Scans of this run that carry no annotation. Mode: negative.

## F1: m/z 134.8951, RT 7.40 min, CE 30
134.048 5
134.866 39
134.895 999
134.917 8
134.922 6
134.939 6

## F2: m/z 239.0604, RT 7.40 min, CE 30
91.023 61
195.139 48
223.029 999
224.031 66

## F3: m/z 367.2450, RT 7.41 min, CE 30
367.197 12
367.360 999

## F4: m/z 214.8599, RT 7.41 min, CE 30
114.934 239
116.929 221
134.008 67
197.857 978
197.881 44
198.857 41
214.860 999

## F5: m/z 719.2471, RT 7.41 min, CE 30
116.929 999
117.929 43
253.218 102
255.234 79
628.525 40

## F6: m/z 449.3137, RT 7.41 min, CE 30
96.960 173
115.943 157
269.036 382
270.037 445
271.032 999
353.344 857
391.216 736
414.194 175

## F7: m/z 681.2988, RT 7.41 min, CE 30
78.959 289
116.929 239
253.219 178
285.128 219
337.349 375
382.371 203
383.355 676
424.383 249
426.396 539
427.403 179
438.397 448
653.304 999
654.307 179
681.300 797

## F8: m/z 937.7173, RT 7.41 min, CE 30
99.926 63
100.934 119
116.929 999
241.218 334
269.250 263
279.233 176
397.137 108
526.190 277
540.205 148
541.211 351
542.215 113
583.302 68
612.223 104
613.232 101

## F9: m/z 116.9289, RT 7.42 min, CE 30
99.926 19
116.929 999

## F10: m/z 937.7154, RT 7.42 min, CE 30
100.934 109
114.934 75
116.929 999
117.929 77
241.218 332
269.249 284
279.233 201
397.139 88
526.187 339
540.202 161
541.209 515
542.212 91
612.225 91
613.234 117

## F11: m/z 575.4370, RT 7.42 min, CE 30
241.218 999
242.222 462
333.212 196
334.215 131

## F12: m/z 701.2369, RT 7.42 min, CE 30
78.959 74
116.929 999
117.929 63
152.996 159
255.234 143
281.249 306
282.253 64
283.265 282
355.322 98
367.360 116
368.362 105
654.604 255
655.336 186
655.612 120

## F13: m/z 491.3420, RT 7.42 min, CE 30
433.264 999
434.267 121

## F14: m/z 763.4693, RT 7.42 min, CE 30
116.929 999
149.062 42
202.101 622
255.234 52
269.251 40
585.302 59
627.523 206
628.528 41

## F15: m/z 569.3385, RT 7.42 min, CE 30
391.235 639
392.238 999
393.235 854
394.236 62
507.323 44
524.337 42
525.335 61

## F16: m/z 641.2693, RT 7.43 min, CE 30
116.929 999
463.275 192
505.323 159

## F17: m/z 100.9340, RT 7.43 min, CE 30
53.067 6
64.942 6
67.906 5
73.030 10
100.934 999

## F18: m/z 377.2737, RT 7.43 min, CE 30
96.961 458
131.909 341
246.298 371
283.266 999
333.235 567

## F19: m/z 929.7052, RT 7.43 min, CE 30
96.961 86
99.926 73
116.929 999
117.929 69

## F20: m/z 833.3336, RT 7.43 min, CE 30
99.926 44
116.929 935
117.929 66
168.044 64
255.234 42
281.249 999
282.253 181
283.265 336
284.269 57
772.641 80

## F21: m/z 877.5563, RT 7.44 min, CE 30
99.926 55
116.929 999
117.929 107
391.235 86

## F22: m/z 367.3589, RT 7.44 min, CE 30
367.197 11
367.360 999

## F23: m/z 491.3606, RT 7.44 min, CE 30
433.268 51
434.267 449
435.265 999
436.267 84

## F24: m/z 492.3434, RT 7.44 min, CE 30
433.265 546
434.267 999
435.266 202

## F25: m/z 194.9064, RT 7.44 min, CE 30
51.234 39
66.222 41
176.896 660
194.907 999

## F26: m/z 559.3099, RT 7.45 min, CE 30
96.961 118
116.929 89
227.203 556
271.063 46
391.176 81
391.236 999
391.303 47
392.240 84
425.198 106
484.443 42
523.332 51
559.309 484

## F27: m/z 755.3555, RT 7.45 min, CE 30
116.929 999
117.929 51
152.996 282
277.219 72
278.223 61
279.234 254
339.328 491
340.331 246
341.334 43
423.423 177
583.301 50
584.303 143
585.300 150
586.303 76

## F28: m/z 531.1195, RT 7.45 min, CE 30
116.929 67
199.851 59
200.860 91
244.832 999
245.832 131
259.819 439
260.827 327
277.830 99
396.199 62
467.104 64
495.099 96
512.172 70
513.180 59
531.122 104

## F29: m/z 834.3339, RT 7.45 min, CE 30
99.926 48
116.929 999
117.929 126
255.233 55
281.249 296
282.252 209
283.264 156
284.269 79

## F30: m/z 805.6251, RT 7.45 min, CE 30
255.234 64
281.250 135
282.253 67
627.523 999
628.526 171
759.623 59

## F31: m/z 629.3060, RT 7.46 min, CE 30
409.204 62
461.099 476
462.100 124
575.188 42
583.300 999
584.303 196

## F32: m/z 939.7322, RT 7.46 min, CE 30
106.903 62
116.929 999
117.929 112
162.993 57
235.084 74
241.218 152
279.234 84
528.189 87
541.216 66
542.206 150
543.209 84
614.230 68
654.605 73
721.524 67

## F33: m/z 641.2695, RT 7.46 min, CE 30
116.929 837
117.929 197
118.928 64
463.275 48
464.277 120
465.279 77
505.323 44
506.327 73
507.326 62
511.169 999
512.169 144
596.569 40
625.255 62

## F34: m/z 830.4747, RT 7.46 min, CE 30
99.926 50
116.929 999
117.929 53
279.233 124
281.249 191
771.639 43

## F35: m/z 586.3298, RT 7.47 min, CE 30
61.989 762
159.084 110
253.218 999
254.222 181
255.234 66
541.250 89

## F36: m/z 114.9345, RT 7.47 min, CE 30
97.932 20
114.935 999

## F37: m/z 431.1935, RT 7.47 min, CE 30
152.089 18
160.902 25
162.917 123
177.904 77
178.911 259
192.927 22
201.941 22
205.934 27
243.987 19
413.182 107
414.185 28
431.194 999

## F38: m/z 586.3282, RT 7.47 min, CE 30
61.989 795
159.086 87
253.218 999
254.221 173
255.234 63
541.254 90

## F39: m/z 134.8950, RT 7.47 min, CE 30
99.926 5
134.895 999

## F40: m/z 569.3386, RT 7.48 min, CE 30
391.235 646
392.238 999
393.235 823
394.239 52
525.334 62

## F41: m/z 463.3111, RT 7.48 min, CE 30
405.233 999
406.235 108
419.250 90

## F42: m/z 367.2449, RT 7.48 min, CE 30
352.408 999

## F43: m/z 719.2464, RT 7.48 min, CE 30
116.929 999
117.929 46
253.218 85
255.234 75
628.527 48

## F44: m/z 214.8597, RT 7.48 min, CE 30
114.934 162
116.929 194
134.007 53
197.857 999
214.860 892

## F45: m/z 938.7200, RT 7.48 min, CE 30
116.929 999
117.929 140
241.218 353
242.222 159
269.248 258
270.253 151
279.233 180
526.191 146
527.193 220
540.200 86
541.207 234
542.214 281
613.227 106
654.611 113

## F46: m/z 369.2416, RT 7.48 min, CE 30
83.051 466
111.840 212
168.990 840
261.816 232
323.331 999

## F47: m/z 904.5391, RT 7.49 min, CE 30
99.926 45
116.929 999
117.929 65

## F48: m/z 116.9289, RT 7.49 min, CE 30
99.926 21
116.929 999

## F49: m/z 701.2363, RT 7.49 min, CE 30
78.959 65
116.929 999
152.996 164
253.219 60
255.233 108
281.250 226
283.265 233
355.323 89
367.359 110
368.364 94
410.366 64
654.605 243
655.340 149
655.610 97

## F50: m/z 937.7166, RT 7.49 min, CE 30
100.934 113
116.929 999
235.083 95
241.218 702
269.249 482
279.234 161
397.137 114
526.189 280
540.202 131
541.213 370
542.216 70
583.301 72
612.224 77
891.541 93

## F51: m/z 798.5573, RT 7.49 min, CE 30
116.929 999
117.929 53

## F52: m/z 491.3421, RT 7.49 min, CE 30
433.265 999
434.266 125

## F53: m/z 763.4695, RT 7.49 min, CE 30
116.929 999
117.929 47
149.062 46
202.101 600
255.233 51
585.303 66
627.523 183
630.526 40

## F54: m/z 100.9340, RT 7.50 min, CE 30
73.030 11
100.934 999

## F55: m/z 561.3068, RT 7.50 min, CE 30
227.203 66
383.122 999
384.123 147
391.235 102

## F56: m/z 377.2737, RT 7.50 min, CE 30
50.010 888
54.982 857
55.923 876
73.994 953
75.021 838
89.914 876
207.781 854
226.885 941
240.190 903
241.939 892
255.092 840
260.784 999
314.859 836
319.334 954

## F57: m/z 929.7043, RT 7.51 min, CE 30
149.152 924
265.237 745
614.489 782
805.055 858
902.849 999

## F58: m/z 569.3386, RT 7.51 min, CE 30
73.320 823
89.498 802
113.492 692
165.720 817
228.899 999
249.692 749
458.034 954
475.758 769

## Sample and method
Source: Acinetobacter johnsonii
Acquired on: Thermo Orbitrap Exploris 120
Study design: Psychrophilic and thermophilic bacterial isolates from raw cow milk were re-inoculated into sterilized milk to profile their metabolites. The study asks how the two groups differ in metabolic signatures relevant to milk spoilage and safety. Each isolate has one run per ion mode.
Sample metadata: group: psychrophile; treatment: psychrophilic isolate inoculated, 6.5 C for 10 days; strain: isolate F22; method: negative ion mode; material: sterilized milk culture
Study: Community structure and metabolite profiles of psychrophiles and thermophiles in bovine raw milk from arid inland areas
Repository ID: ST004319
